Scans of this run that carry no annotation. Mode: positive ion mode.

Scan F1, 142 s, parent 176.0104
63.0019,0.04
72.9869,0.04
78.9970,0.25
88.9817,0.06
91.0538,0.02
97.0074,0.54
97.9684,0.02
106.9918,0.96
110.0091,0.07
114.9883,0.03
116.9762,0.77
118.0352,0.06
120.0241,0.13
123.0138,0.05
125.0026,1.00
126.0070,0.02
128.0193,0.06
130.0079,0.07
134.9865,0.05
143.0131,0.03
143.0402,0.03
146.0302,0.07
148.0184,0.39
149.0214,0.03
152.9967,0.07
158.0028,0.06
169.0477,0.02
176.0129,0.07

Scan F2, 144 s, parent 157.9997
56.9418,0.16
56.9644,0.37
57.0695,0.16
58.0650,1.00
84.0437,0.07
84.9593,0.10
85.0646,0.14
95.0863,0.10
97.0076,0.17
97.9688,0.28
99.9789,0.26
102.9710,0.09
103.9773,0.08
111.0793,0.09
116.0542,0.07
116.9759,0.09
118.0348,0.09
120.0244,0.09
123.0124,0.08
125.0028,0.27
126.9690,0.11
128.0190,0.09
131.9742,0.28
136.0002,0.42
141.9589,0.09
142.0768,0.11
142.9654,0.08
148.0197,0.08

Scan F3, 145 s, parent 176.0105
63.0023,0.04
72.9870,0.06
78.9971,0.21
86.0181,0.02
88.9818,0.03
91.0553,0.03
97.0078,0.57
106.9919,0.94
110.0089,0.07
116.9763,0.83
118.0348,0.03
120.0234,0.09
123.0131,0.03
125.0026,1.00
128.0188,0.04
130.0082,0.11
134.9865,0.06
139.0178,0.03
143.0135,0.04
146.0299,0.10
148.0186,0.40
149.0216,0.02
151.0095,0.03
152.9983,0.06
158.0038,0.04
169.0453,0.02
171.0358,0.04
176.0139,0.09

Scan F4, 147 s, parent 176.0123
63.0019,0.03
72.9863,0.05
78.9969,0.23
88.9819,0.06
91.0542,0.03
97.0077,0.53
106.9918,0.90
110.0087,0.06
116.9761,0.71
118.0343,0.04
120.0235,0.09
123.0146,0.05
125.0026,1.00
128.0193,0.05
130.0079,0.08
134.9868,0.04
143.0127,0.05
146.0304,0.09
148.0186,0.39
151.0092,0.02
152.9974,0.08
158.0036,0.06
169.0462,0.02
171.0344,0.03
176.0134,0.07

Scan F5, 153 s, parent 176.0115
63.0019,0.05
72.9865,0.03
78.9968,0.28
88.9815,0.07
97.0077,0.56
97.9689,0.03
106.9918,0.98
110.0085,0.05
116.9761,0.84
118.0349,0.04
120.0236,0.09
123.0142,0.03
125.0025,1.00
126.0072,0.02
128.0193,0.04
130.0078,0.08
131.9747,0.03
134.9867,0.07
139.0172,0.02
143.0139,0.04
146.0293,0.06
148.0186,0.47
152.9973,0.06
158.0033,0.06
176.0144,0.08

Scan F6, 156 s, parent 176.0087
63.0021,0.04
72.9863,0.06
78.9970,0.26
88.9808,0.05
97.0075,0.50
97.9678,0.03
106.9918,0.94
110.0083,0.04
116.9763,0.85
120.0230,0.09
123.0148,0.03
125.0022,1.00
128.0188,0.04
130.0081,0.10
131.9742,0.04
134.9866,0.06
139.0169,0.02
143.0125,0.03
143.0401,0.03
146.0296,0.09
148.0182,0.40
151.0083,0.03
152.9977,0.06
158.0037,0.07
171.0339,0.03

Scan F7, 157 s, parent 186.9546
59.0484,0.08
67.0173,0.08
84.0449,0.06
84.9599,1.00
102.9705,0.11
114.9572,0.07
114.9729,0.10
120.9796,0.31
121.9714,0.06
126.9683,0.08
127.0386,0.24
128.0195,0.09
130.0092,0.06
130.9665,0.07
137.9902,0.06
138.9612,0.07
138.9918,0.52
146.9634,0.06
147.9748,0.08
149.0002,0.06
153.0037,0.09
162.0069,0.27
165.9859,0.09
166.9918,0.06
167.0137,0.14
174.9856,0.21
184.9693,0.19
185.0246,0.07

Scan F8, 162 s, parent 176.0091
63.0023,0.05
72.9863,0.06
78.9971,0.29
86.0176,0.03
88.9811,0.06
97.0075,0.66
97.9688,0.04
106.9919,0.98
110.0086,0.04
116.9763,0.87
117.9803,0.02
120.0233,0.12
123.0142,0.03
125.0023,1.00
128.0187,0.04
130.0082,0.08
134.9870,0.07
139.0179,0.04
143.0126,0.06
146.0294,0.07
148.0182,0.45
149.0221,0.02
152.9966,0.08
158.0027,0.05
171.0346,0.02

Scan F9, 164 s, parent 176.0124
63.0019,0.05
72.9860,0.04
78.9968,0.25
88.9807,0.05
91.0539,0.02
97.0075,0.61
97.9687,0.04
106.9919,0.97
110.0087,0.02
116.9762,0.78
117.9795,0.02
120.0235,0.11
123.0134,0.04
125.0021,1.00
128.0186,0.03
130.0078,0.12
134.9875,0.04
143.0133,0.06
146.0298,0.06
148.0182,0.36
152.9969,0.10
158.0034,0.07
171.0344,0.03
176.0133,0.05

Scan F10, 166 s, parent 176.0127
63.0024,0.04
72.9857,0.04
78.9969,0.29
88.9814,0.04
97.0077,0.59
97.9683,0.03
106.9918,0.90
110.0084,0.05
113.9641,0.02
116.9762,0.83
118.0354,0.03
120.0236,0.11
125.0024,1.00
128.0192,0.03
130.0080,0.12
134.9863,0.05
143.0134,0.04
146.0303,0.05
148.0188,0.37
152.9975,0.09
158.0022,0.07
171.0346,0.02
176.0136,0.06

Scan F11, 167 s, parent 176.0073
63.0022,0.04
72.9859,0.06
78.9969,0.23
86.0180,0.02
88.9826,0.03
91.0544,0.02
97.0078,0.58
97.9695,0.03
106.9917,0.90
110.0096,0.02
116.9762,0.77
117.9792,0.02
120.0238,0.09
125.0027,1.00
128.0191,0.05
128.9508,0.02
130.0080,0.08
131.9756,0.03
134.9869,0.05
139.0183,0.02
143.0148,0.03
146.0308,0.04
146.9615,0.02
148.0186,0.33
152.9978,0.07
158.0033,0.06
171.0358,0.03

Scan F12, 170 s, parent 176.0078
72.9862,0.07
78.9967,0.26
86.0180,0.02
88.9819,0.06
97.0077,0.67
97.9685,0.05
106.9918,1.00
110.0085,0.04
116.9762,0.77
120.0237,0.10
125.0026,0.92
128.0188,0.03
128.9503,0.03
130.0081,0.11
134.9871,0.05
139.0195,0.03
143.0121,0.03
146.0301,0.03
148.0180,0.38
152.9972,0.09
158.0028,0.06
171.0344,0.03

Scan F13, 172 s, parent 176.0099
55.9336,0.02
63.0019,0.04
72.9862,0.06
78.9970,0.22
86.0178,0.02
88.9812,0.06
91.0541,0.02
97.0076,0.68
106.9918,0.89
110.0086,0.03
116.9760,0.76
118.0342,0.02
120.0233,0.09
125.0021,1.00
130.0078,0.11
131.9747,0.03
134.9867,0.03
143.0131,0.05
146.0293,0.04
146.9617,0.02
147.0305,0.02
148.0182,0.44
152.9970,0.06
158.0022,0.03
176.0134,0.10

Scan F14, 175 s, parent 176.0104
63.0018,0.06
72.9862,0.05
78.9967,0.30
88.9816,0.07
91.0544,0.02
97.0077,0.57
97.9691,0.03
106.9917,0.98
110.0080,0.04
116.9761,0.76
120.0232,0.12
123.0150,0.03
125.0027,1.00
130.0082,0.08
134.9862,0.05
139.0185,0.03
143.0132,0.05
146.0309,0.04
148.0187,0.44
152.9980,0.05
158.0027,0.05
171.0351,0.03
176.0141,0.12

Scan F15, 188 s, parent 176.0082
63.0016,0.07
72.9866,0.04
78.9970,0.29
86.0185,0.02
88.9813,0.06
97.0077,0.67
97.9684,0.02
106.9919,0.99
116.9762,0.88
120.0232,0.09
125.0023,1.00
128.0189,0.02
130.0081,0.10
131.9745,0.03
134.9864,0.06
139.0180,0.05
143.0129,0.03
143.0389,0.03
146.0301,0.06
146.9615,0.02
148.0184,0.44
152.9973,0.07
158.0022,0.06
171.0340,0.03

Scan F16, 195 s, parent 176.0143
55.9340,0.02
63.0019,0.04
72.9865,0.04
78.9973,0.28
88.9811,0.06
97.0076,0.58
97.9682,0.03
106.9919,0.95
116.9762,0.83
120.0239,0.08
125.0026,1.00
128.0196,0.02
130.0079,0.08
131.9734,0.03
134.9865,0.05
139.0198,0.02
143.0125,0.08
143.0399,0.02
146.0296,0.05
148.0188,0.46
152.9976,0.07
158.0036,0.06
176.0138,0.07

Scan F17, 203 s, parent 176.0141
63.0021,0.04
72.9864,0.06
78.9970,0.30
88.9814,0.07
91.0544,0.03
97.0078,0.65
97.9690,0.04
106.9919,1.00
116.9762,0.84
120.0236,0.10
125.0026,0.95
130.0078,0.09
131.9747,0.02
134.9865,0.05
139.0185,0.02
143.0138,0.06
146.0309,0.04
148.0189,0.45
152.9980,0.05
158.0038,0.06
171.0344,0.04
176.0137,0.06

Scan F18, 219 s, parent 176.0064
55.9340,0.02
63.0018,0.05
72.9861,0.04
78.9970,0.28
86.0183,0.02
88.9819,0.05
97.0076,0.70
106.9918,0.89
116.9763,0.83
120.0234,0.10
125.0023,1.00
130.0079,0.12
131.9746,0.02
134.9872,0.05
143.0123,0.06
143.0400,0.02
148.0185,0.44
152.9979,0.07
158.0024,0.04
171.0357,0.03

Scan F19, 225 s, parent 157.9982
56.9644,0.67
58.0648,1.00
79.0532,0.07
82.0126,0.07
84.9596,0.23
85.0644,0.10
97.0075,0.31
97.9683,0.26
97.9914,0.19
102.0901,0.07
106.9916,0.17
108.9577,0.12
113.9626,0.09
120.0240,0.09
120.9849,0.08
123.1205,0.08
125.0018,0.27
126.9672,0.11
129.9788,0.13
131.9745,0.28
133.9746,0.13
134.0112,0.13
136.0018,0.12
136.9494,0.09
138.9914,0.16
141.0490,0.09
148.0177,0.12
154.9631,0.09

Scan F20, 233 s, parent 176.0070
63.0019,0.06
72.9861,0.08
78.9968,0.33
88.9812,0.09
97.0076,0.60
106.9919,0.92
116.9761,0.88
120.0235,0.09
123.0145,0.03
125.0023,1.00
128.0185,0.02
130.0079,0.11
134.9865,0.04
143.0135,0.04
146.0296,0.03
148.0187,0.41
152.9971,0.06
158.0030,0.06
171.0335,0.02

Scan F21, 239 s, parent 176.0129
63.0020,0.05
72.9865,0.08
78.9969,0.27
88.9818,0.07
91.0538,0.03
97.0077,0.60
97.9682,0.02
106.9919,1.00
116.9762,0.86
117.9793,0.02
120.0234,0.10
125.0025,0.90
130.0079,0.12
131.9740,0.02
134.9870,0.07
139.0184,0.03
143.0116,0.04
148.0183,0.46
152.9968,0.07
158.0030,0.06
171.0352,0.03
176.0139,0.05

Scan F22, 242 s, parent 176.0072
63.0018,0.07
72.9859,0.07
78.9966,0.29
88.9812,0.07
97.0077,0.66
97.9685,0.02
106.9918,1.00
116.9760,0.81
120.0235,0.07
125.0023,0.93
130.0079,0.11
134.9868,0.05
139.0173,0.03
143.0127,0.06
143.0399,0.02
146.0300,0.03
148.0182,0.38
152.9974,0.08
158.0030,0.06

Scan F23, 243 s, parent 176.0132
63.0020,0.04
72.9865,0.07
78.9968,0.29
88.9813,0.07
97.0076,0.57
97.9686,0.03
106.9919,1.00
110.0080,0.03
116.9761,0.77
119.0509,0.02
120.0235,0.07
125.0025,0.90
130.0080,0.13
134.9866,0.06
139.0185,0.02
143.0132,0.03
148.0184,0.31
152.9974,0.06
158.0031,0.07
171.0339,0.02
176.0135,0.06

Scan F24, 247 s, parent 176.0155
63.0018,0.05
72.9862,0.06
78.9970,0.28
86.0177,0.03
88.9810,0.06
97.0078,0.69
97.9685,0.03
106.9918,1.00
116.9761,0.86
120.0236,0.10
125.0028,0.92
130.0079,0.09
134.9866,0.06
143.0135,0.04
146.0299,0.02
148.0185,0.41
152.9978,0.07
158.0030,0.06
171.0343,0.03
176.0134,0.07

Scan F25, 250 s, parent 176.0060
63.0018,0.05
72.9861,0.06
78.9968,0.27
86.0179,0.03
88.9812,0.07
91.0551,0.02
97.0077,0.69
97.9686,0.03
106.9918,1.00
110.0082,0.02
116.9760,0.83
120.0238,0.09
125.0026,0.98
130.0079,0.12
134.9866,0.04
139.0187,0.03
143.0133,0.06
143.0395,0.03
148.0186,0.44
149.0221,0.02
152.9977,0.08
158.0025,0.07
171.0338,0.02

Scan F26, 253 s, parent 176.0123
63.0018,0.04
72.9864,0.06
78.9968,0.27
88.9810,0.05
97.0077,0.61
106.9918,0.89
116.9762,0.84
117.9796,0.03
120.0234,0.07
125.0023,1.00
130.0077,0.09
134.9866,0.04
139.0171,0.04
143.0126,0.05
146.0300,0.02
148.0183,0.42
152.9973,0.08
158.0023,0.04
176.0137,0.05

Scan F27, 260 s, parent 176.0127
63.0018,0.07
72.9864,0.08
78.9968,0.32
88.9812,0.04
91.0544,0.03
97.0078,0.74
106.9919,1.00
116.9761,0.85
120.0234,0.10
125.0026,0.96
130.0077,0.12
134.9869,0.06
139.0188,0.03
143.0135,0.08
143.0404,0.03
146.0293,0.02
148.0186,0.45
152.9980,0.06
158.0029,0.05
176.0133,0.07

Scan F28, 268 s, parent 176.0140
63.0019,0.06
72.9862,0.07
78.9970,0.33
88.9812,0.07
91.0551,0.02
97.0078,0.71
106.9918,1.00
116.9763,0.80
120.0240,0.13
125.0025,0.93
130.0084,0.09
134.9867,0.07
139.0189,0.03
143.0132,0.03
148.0184,0.39
152.9972,0.06
158.0035,0.04
171.0346,0.03
176.0127,0.05

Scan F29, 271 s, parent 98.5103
58.9969,0.03
59.0486,0.03
65.0387,0.03
69.0305,0.03
70.0291,0.03
70.0357,0.04
71.0132,0.04
78.9980,0.11
96.0439,0.03
97.0076,1.00

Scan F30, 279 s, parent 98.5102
53.0380,0.05
56.9644,0.08
58.0341,0.06
60.9861,0.07
71.0487,0.06
78.9976,0.10
79.0413,0.04
80.0451,0.09
97.0078,1.00

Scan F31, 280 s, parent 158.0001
55.0536,0.10
56.9645,1.00
57.0710,0.13
58.0649,0.99
63.0015,0.09
78.9968,0.11
81.0695,0.22
84.9593,0.10
85.0648,0.17
93.0702,0.09
97.0078,0.65
97.9678,0.09
97.9908,0.14
104.0314,0.11
106.9921,0.14
112.9885,0.08
113.0352,0.12
113.9639,0.10
115.0396,0.09
116.0021,0.10
120.0230,0.20
123.1159,0.29
125.0020,0.65
131.9706,0.08
134.0134,0.08
137.9987,0.10
148.0166,0.08
156.0881,0.09

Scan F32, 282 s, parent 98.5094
55.0542,0.05
60.0445,0.04
69.0340,0.04
78.9922,0.05
78.9986,0.07
79.0421,0.04
79.0544,0.04
97.0075,1.00

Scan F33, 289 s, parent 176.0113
63.0018,0.05
72.9867,0.07
78.9968,0.30
86.0182,0.03
88.9812,0.06
97.0077,0.72
106.9918,1.00
116.9762,0.83
117.9801,0.03
120.0235,0.09
125.0027,0.91
130.0079,0.12
134.9869,0.05
139.0186,0.03
143.0134,0.04
148.0184,0.38
152.9976,0.05
158.0028,0.10
171.0349,0.03
176.0137,0.08

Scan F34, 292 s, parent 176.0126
63.0018,0.04
72.9860,0.07
78.9969,0.30
86.0183,0.02
88.9813,0.07
91.0544,0.02
97.0078,0.71
106.9918,1.00
116.9762,0.91
117.9802,0.03
120.0235,0.10
125.0027,0.94
130.0081,0.11
134.9865,0.06
139.0180,0.02
143.0139,0.05
143.0391,0.02
148.0187,0.43
152.9978,0.06
158.0023,0.06
171.0353,0.03
176.0140,0.08

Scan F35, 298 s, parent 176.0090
63.0021,0.05
72.9866,0.07
78.9970,0.25
86.0179,0.03
88.9816,0.05
91.0546,0.03
97.0079,0.75
106.9919,0.96
116.9761,0.82
117.9794,0.02
120.0239,0.11
125.0029,1.00
130.0081,0.10
134.9872,0.04
143.0134,0.04
148.0189,0.47
152.9972,0.07
158.0033,0.05

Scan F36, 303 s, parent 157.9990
56.9644,0.73
57.0699,0.14
58.0649,1.00
71.0865,0.06
72.9360,0.11
72.9861,0.12
74.9749,0.11
84.9580,0.08
85.0643,0.06
90.9705,0.06
93.0728,0.08
97.0079,0.54
97.0297,0.09
97.9686,0.08
102.0905,0.06
106.9919,0.24
113.9638,0.06
116.0014,0.12
116.9762,0.08
117.9586,0.07
125.0028,0.44
126.0431,0.12
131.9762,0.12
134.0117,0.12
138.9918,0.11
139.0185,0.10
148.0177,0.10
156.0799,0.07

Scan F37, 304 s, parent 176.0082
63.0020,0.04
72.9859,0.06
78.9969,0.30
88.9810,0.09
97.0076,0.61
106.9918,0.99
116.9761,0.73
120.0234,0.09
125.0023,1.00
130.0080,0.09
134.9861,0.04
139.0185,0.02
143.0128,0.06
143.0392,0.03
148.0186,0.40
149.0217,0.03
152.9974,0.08
158.0023,0.04
171.0334,0.02

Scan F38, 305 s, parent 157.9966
55.0544,0.10
56.9645,1.00
57.0721,0.06
58.0649,0.96
72.9383,0.07
72.9863,0.06
81.0701,0.08
84.0794,0.06
85.0652,0.12
95.0852,0.09
97.0075,0.33
97.9684,0.12
97.9910,0.10
102.0901,0.10
106.9916,0.16
116.0026,0.09
116.0704,0.06
116.9753,0.23
120.0235,0.25
125.0031,0.37
126.9708,0.07
133.9744,0.17
134.0135,0.11
138.9933,0.08
148.0162,0.07
152.0249,0.07
156.0806,0.14
156.1346,0.06

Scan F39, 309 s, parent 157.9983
55.0539,0.13
56.9642,0.65
57.0692,0.14
58.0651,1.00
59.0677,0.08
69.0700,0.08
74.9748,0.08
84.9590,0.08
85.0657,0.11
93.0694,0.08
95.0855,0.14
97.0078,0.27
97.9689,0.09
97.9914,0.10
106.9920,0.22
108.9586,0.15
115.9646,0.12
116.9758,0.18
120.0238,0.11
125.0032,0.46
131.9739,0.09
133.9745,0.08
134.0140,0.12
143.0127,0.08
143.0726,0.25
144.0773,0.08
148.0195,0.08
156.0803,0.19

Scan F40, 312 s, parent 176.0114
63.0021,0.05
72.9861,0.06
78.9967,0.23
86.0177,0.02
88.9811,0.07
91.0547,0.02
97.0078,0.59
106.9918,1.00
116.9762,0.72
120.0233,0.08
125.0026,0.85
130.0076,0.10
134.9867,0.07
139.0178,0.03
143.0129,0.04
148.0185,0.37
152.9979,0.06
158.0025,0.07
171.0352,0.03
176.0136,0.08

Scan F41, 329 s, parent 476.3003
45.0332,0.39
70.0645,0.06
83.0858,0.04
87.0448,0.12
89.0601,1.00
91.0642,0.06
107.0705,0.09
131.0716,0.09
133.0861,0.70
134.0886,0.10
175.0967,0.08
177.1123,0.22
178.1147,0.06
201.1239,0.04
205.0728,0.06
228.0486,0.04
238.0824,0.04
240.0064,0.04
249.1609,0.04
302.1144,0.04
313.9101,0.06
317.9214,0.04
328.1507,0.05
332.1025,0.04
355.0037,0.05
356.8879,0.04
357.9074,0.05
368.4243,0.05

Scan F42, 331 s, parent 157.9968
55.9341,0.07
56.9641,1.00
58.0649,0.98
69.0698,0.10
72.9861,0.18
78.9974,0.17
83.0480,0.08
85.0648,0.10
90.9486,0.11
95.0861,0.24
97.0077,0.41
97.9913,0.11
104.0316,0.09
105.0700,0.10
106.9929,0.36
112.9550,0.08
113.0352,0.08
113.9647,0.09
115.9641,0.18
116.9756,0.29
117.9593,0.15
120.0247,0.09
123.1169,0.10
125.0029,0.45
131.9745,0.17
134.0119,0.18
135.9992,0.11
148.0191,0.13

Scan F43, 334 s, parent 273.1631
69.0694,0.23
70.0731,0.17
81.0698,0.33
83.0866,0.17
95.0856,0.21
107.0855,0.20
109.1013,0.14
121.0999,0.19
128.9507,0.68
146.9616,0.27
147.1160,0.14
149.1357,0.24
153.9557,0.23
159.1158,0.17
176.9720,0.38
192.9353,0.14
194.9728,0.15
198.9297,0.37
215.0474,0.14
216.9425,0.53
224.9287,0.21
229.0290,0.34
230.9927,0.16
234.9114,0.26
234.9530,1.00
252.9604,0.40
257.9664,0.24
271.1510,0.42

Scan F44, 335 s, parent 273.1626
55.0542,0.23
69.0700,0.32
81.0688,0.21
93.0698,0.14
95.0852,0.12
96.0899,0.17
117.9336,0.15
119.0849,0.16
123.0793,0.13
128.9519,0.34
131.0857,0.12
133.1024,0.18
146.9613,0.57
153.9548,0.19
158.9607,0.17
159.1171,0.13
169.9766,0.15
175.1489,0.15
176.9730,0.29
184.9701,0.12
198.9308,0.35
213.0030,0.13
215.1797,0.16
216.9425,0.37
229.0260,0.16
234.9524,1.00
252.9631,0.38
271.1518,0.63

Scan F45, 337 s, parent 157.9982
55.0539,0.16
56.9647,0.77
57.0696,0.23
58.0644,1.00
63.0019,0.10
69.0701,0.14
72.0788,0.14
83.0484,0.10
84.9594,0.12
95.0856,0.27
97.0081,0.79
97.9686,0.23
97.9910,0.30
102.0941,0.10
106.9906,0.13
113.0366,0.17
113.0957,0.10
113.9627,0.13
115.9635,0.15
116.0026,0.10
116.1060,0.19
116.9750,0.27
123.1159,0.09
125.0013,0.60
126.9677,0.09
131.9731,0.13
134.0127,0.09
148.0186,0.17

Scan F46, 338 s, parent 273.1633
81.0707,0.16
93.0691,0.19
95.0855,0.18
109.1011,0.18
117.9342,0.12
119.0852,0.12
121.1027,0.12
123.1185,0.11
124.1193,0.11
128.9505,0.37
146.9608,0.40
158.9594,0.14
161.1333,0.12
169.9769,0.16
173.1344,0.12
175.1479,0.15
176.9718,0.20
184.9704,0.12
194.9721,0.12
206.9167,0.14
216.9419,0.21
226.9650,0.19
229.0277,0.11
234.9519,1.00
235.0771,0.11
252.9629,0.19
257.9668,0.26
271.1525,0.54

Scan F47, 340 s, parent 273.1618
55.0535,0.13
81.0695,0.20
83.0861,0.17
84.9584,0.19
95.0850,0.22
107.0859,0.26
121.0975,0.14
123.9454,0.12
128.9506,0.38
133.1010,0.21
134.1043,0.16
135.1172,0.27
135.9457,0.17
146.9628,0.25
147.1170,0.19
163.1478,0.17
169.9774,0.13
176.9710,0.20
177.1632,0.17
198.9302,0.57
211.0212,0.11
212.9637,0.11
216.9402,0.17
229.0289,0.27
234.9529,1.00
252.9641,0.54
257.9705,0.24
271.1521,0.88

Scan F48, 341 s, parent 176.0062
63.0015,0.07
72.9861,0.06
78.9965,0.26
86.0180,0.02
88.9816,0.06
91.0540,0.02
97.0076,0.65
106.9918,0.97
116.9761,0.73
120.0233,0.08
125.0022,1.00
130.0077,0.11
134.9862,0.04
139.0177,0.04
143.0128,0.04
143.0392,0.03
148.0181,0.47
152.9973,0.07
158.0020,0.05
171.0340,0.02

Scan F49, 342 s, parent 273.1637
79.0541,0.02
81.0696,0.03
91.0542,0.01
95.0845,0.02
109.1020,0.02
117.9334,0.02
121.1005,0.02
123.1183,0.01
128.9507,0.06
133.1012,0.02
135.9446,0.01
141.9603,0.01
146.9609,0.02
163.1512,0.02
176.9724,0.01
194.9588,0.01
196.9867,0.01
198.9326,0.01
211.0165,0.01
216.9417,0.01
224.9264,0.01
229.0287,0.03
234.9510,0.14
252.9633,0.01
253.1951,0.01
257.9685,0.03
271.1519,0.07
273.1673,1.00

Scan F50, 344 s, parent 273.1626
69.0695,0.15
71.0860,0.13
81.0695,0.17
93.0689,0.27
95.0854,0.15
105.0700,0.12
107.0858,0.16
109.1026,0.12
117.9338,0.12
121.1004,0.13
123.1172,0.29
125.9603,0.12
128.9505,0.29
135.1160,0.24
146.9628,0.22
158.9599,0.14
176.9707,0.28
193.0074,0.17
198.9310,0.31
199.9872,0.16
216.9409,0.44
226.9661,0.16
228.9528,0.12
229.0276,0.22
234.9512,0.91
252.9623,0.38
257.9674,0.12
271.1524,1.00

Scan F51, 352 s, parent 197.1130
45.0332,0.03
72.9860,0.03
78.9971,0.03
93.0693,0.02
97.0077,0.15
106.9918,0.82
108.9580,0.03
110.0084,0.03
113.9632,0.19
115.9632,0.03
116.9759,0.68
125.0025,1.00
128.0199,0.03
130.0074,0.04
131.9741,0.10
133.1008,0.07
134.9869,0.03
135.1176,0.02
143.0136,0.03
146.0306,0.05
148.0185,0.23
152.9975,0.04
154.9896,0.04
158.0026,0.32
161.0958,0.03
174.9843,0.04
176.0138,0.30
179.1079,0.05

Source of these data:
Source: Taonia atomaria
Acquired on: LCMS q-TOF
Run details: extract: methanol surface dip (5 s); material: thallus surface
Data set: Taonia atomaria intrathallE project LCMS pos
Repository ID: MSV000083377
